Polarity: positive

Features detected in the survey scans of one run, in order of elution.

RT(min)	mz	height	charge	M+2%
3.98	845.858	1.5e4	3	-
3.98	516.123	1.2e4	-	-
3.98	516.917	1.2e4	-	-
3.98	640.896	1.2e4	-	-
3.98	514.932	1.1e4	-	-
3.98	514.731	9.9e3	-	-
3.98	512.514	9.7e3	-	-
3.98	847.505	8.7e3	3	-
3.98	515.133	8.6e3	-	-
3.98	517.113	8.3e3	-	-
3.98	511.524	7.2e3	-	-
3.98	634.648	6.5e3	2	-
3.98	512.717	5.4e3	-	-
3.98	636.136	5.1e3	-	-
3.98	517.910	4.9e3	-	-
3.99	651.402	4.2e4	-	-
3.99	649.911	3.6e4	2	-
3.99	651.150	3.1e4	2	-
3.99	524.930	1.9e4	-	-
3.99	860.535	1.6e4	3	-
3.99	651.904	1.4e4	-	-
3.99	862.516	1.4e4	-	-
3.99	525.520	1.3e4	-	-
3.99	645.904	1.3e4	-	-
3.99	641.390	1.1e4	2	-
3.99	521.122	9.3e3	-	-
3.99	645.654	7.3e3	2	-
3.99	520.533	7.0e3	-	-
3.99	525.128	6.9e3	-	-
3.99	521.521	6.6e3	-	-
3.99	513.511	4.8e3	-	-
3.99	650.162	4.9e4	-	-
3.99	524.726	2.6e4	-	-
3.99	524.527	2.3e4	-	-
3.99	652.647	1.7e4	-	-
3.99	650.663	1.6e4	-	-
3.99	652.396	1.5e4	2	-
3.99	523.936	1.2e4	-	-
3.99	862.193	1.1e4	1	-
3.99	521.319	1.1e4	-	-
3.99	525.924	1.0e4	-	-
3.99	862.852	9.5e3	-	-
3.99	520.328	8.7e3	-	-
3.99	520.132	7.5e3	-	-
3.99	526.714	7.4e3	-	-
3.99	524.137	6.0e3	-	-
3.99	864.177	5.1e3	-	-
3.99	525.301	4.8e3	-	-
4.00	661.168	6.0e4	-	-
4.00	662.406	4.9e4	-	-
4.00	660.921	4.0e4	2	-
4.00	533.534	3.9e4	-	-
4.00	532.543	3.2e4	-	-
4.00	533.733	2.7e4	-	-
4.00	875.542	2.6e4	-	-
4.00	532.340	2.2e4	-	-
4.00	661.669	2.1e4	-	-
4.00	523.740	1.9e4	-	-
4.00	532.741	1.9e4	-	-
4.00	875.879	1.8e4	-	-
4.00	662.908	1.7e4	-	-
4.00	530.127	1.7e4	-	-
4.00	663.398	1.6e4	-	-
4.00	656.911	1.4e4	-	-
4.00	529.138	1.3e4	-	-
4.00	876.858	1.3e4	3	-
4.00	533.932	1.0e4	-	-
4.00	528.932	1.0e4	-	-
4.00	530.327	9.6e3	-	-
4.00	657.162	8.3e3	-	-
4.00	658.146	6.1e3	-	-
4.00	648.392	5.7e3	-	-
4.00	657.896	5.6e3	-	-
4.00	545.930	5.1e3	-	-
4.00	673.416	5.9e4	-	-
4.00	542.341	5.0e4	-	-
4.00	671.921	4.4e4	2	-
4.00	673.162	4.3e4	2	-
4.00	542.134	3.7e4	-	-
4.00	541.347	3.7e4	-	-
4.00	542.541	3.2e4	-	-
4.00	662.158	2.9e4	2	-
4.00	533.328	2.9e4	-	-
4.00	663.652	2.3e4	-	-
4.00	672.676	2.2e4	-	-
4.00	673.916	2.1e4	-	-
4.00	889.886	2.1e4	3	-
4.00	667.916	1.5e4	-	-
4.00	542.737	1.5e4	-	-
4.00	538.930	1.5e4	-	-
4.00	538.734	1.3e4	-	-
4.00	537.740	1.1e4	-	-
4.00	541.747	1.1e4	-	-
4.00	672.919	8.9e3	-	-
4.00	667.668	8.7e3	-	-
4.00	675.159	8.0e3	-	-
4.00	876.210	7.6e3	-	-
4.00	893.523	7.0e3	-	-
4.00	664.150	5.9e3	-	-
4.00	664.634	5.2e3	2	-
4.01	543.335	3.0e4	-	-
4.01	541.143	2.7e4	-	-
4.01	674.406	2.2e4	2	-
4.01	891.536	1.8e4	-	-
4.01	551.544	1.7e4	-	-
4.01	537.940	1.6e4	-	-
4.01	892.209	1.5e4	-	-
4.01	678.920	1.4e4	-	-
4.01	552.916	1.0e4	-	-
4.01	675.893	9.3e3	-	-
4.01	675.641	7.4e3	-	-
4.01	556.118	6.3e3	-	-
4.01	784.587	4.9e3	-	-
4.01	231.908	8.4e3	-	-
4.02	551.143	6.3e4	-	-
4.02	684.420	6.0e4	-	-
4.02	550.154	5.3e4	-	-
4.02	550.943	5.0e4	-	-
4.02	682.933	4.5e4	2	-
4.02	551.345	4.1e4	-	-
4.02	552.138	4.1e4	-	-
4.02	684.171	4.0e4	2	-
4.02	549.953	4.0e4	-	-
4.02	550.353	3.8e4	-	-
4.02	560.350	3.4e4	-	-
4.02	551.935	3.0e4	-	-
4.02	552.338	2.7e4	-	-
4.02	683.683	2.6e4	-	-
4.02	556.539	2.5e4	-	-
4.02	904.558	2.5e4	3	-
4.02	685.664	2.4e4	-	-
4.02	546.745	2.1e4	-	-
4.02	684.924	2.1e4	-	-
4.02	547.737	2.0e4	-	-
4.02	685.919	1.9e4	-	-
4.02	546.948	1.4e4	-	-
4.02	546.544	1.3e4	-	-
4.02	547.537	1.2e4	-	-
4.02	908.201	9.5e3	-	-
4.02	686.166	7.4e3	-	-
4.02	686.896	7.1e3	-	-
4.02	563.338	6.2e3	-	-
4.02	677.143	5.1e3	-	-
4.03	558.758	6.5e4	-	-
4.03	559.161	6.4e4	-	-
4.03	693.939	6.1e4	2	-
4.03	560.945	6.0e4	-	-
4.03	695.177	5.2e4	2	-
4.03	694.689	3.6e4	-	-
4.03	919.235	3.3e4	3	-
4.03	696.671	3.3e4	-	-
4.03	559.359	2.8e4	-	-
4.03	695.929	2.7e4	-	-
4.03	696.419	2.7e4	2	-
4.03	920.891	2.5e4	3	-
4.03	561.345	1.6e4	-	-
4.03	906.218	1.6e4	3	-
4.03	550.554	1.2e4	-	-
4.03	922.543	9.9e3	3	-
4.03	564.927	9.1e3	-	-
4.03	697.904	8.8e3	-	-
4.03	550.745	8.2e3	-	-
4.03	699.150	6.5e3	-	-
4.03	561.519	6.4e3	-	-
4.03	562.322	4.9e3	-	-
4.03	569.547	6.2e4	-	-
4.03	706.183	6.1e4	2	-
4.03	569.948	5.5e4	-	-
4.03	560.743	4.9e4	-	-
4.03	569.157	4.3e4	-	-
4.03	933.912	4.3e4	3	-
4.03	935.566	3.2e4	3	-
4.03	565.346	3.1e4	-	-
4.03	706.935	3.0e4	-	-
4.03	564.558	2.6e4	-	-
4.03	565.550	2.6e4	1	-
4.03	700.937	2.3e4	-	-
4.03	564.155	2.2e4	-	-
4.03	570.930	1.8e4	-	-
4.03	559.551	1.4e4	-	-
4.03	701.191	1.4e4	-	-
4.03	937.213	1.2e4	3	-
4.03	573.730	1.1e4	-	-
4.03	570.328	1.0e4	-	-
4.03	708.660	9.9e3	2	-
4.03	571.130	9.8e3	-	-
4.03	554.139	8.9e3	-	-
4.03	572.730	8.6e3	-	-
4.03	701.434	8.5e3	-	-
4.03	571.525	7.5e3	-	-
4.03	699.406	6.4e3	-	-
4.04	577.958	5.7e4	-	-
4.04	573.165	4.9e4	-	-
4.04	707.679	4.0e4	-	-
4.04	717.941	3.8e4	2	-
4.04	574.153	3.8e4	-	-
4.04	568.161	3.4e4	-	-
4.04	574.353	3.1e4	1	-
4.04	573.951	2.8e4	-	-
4.04	578.952	2.6e4	-	-
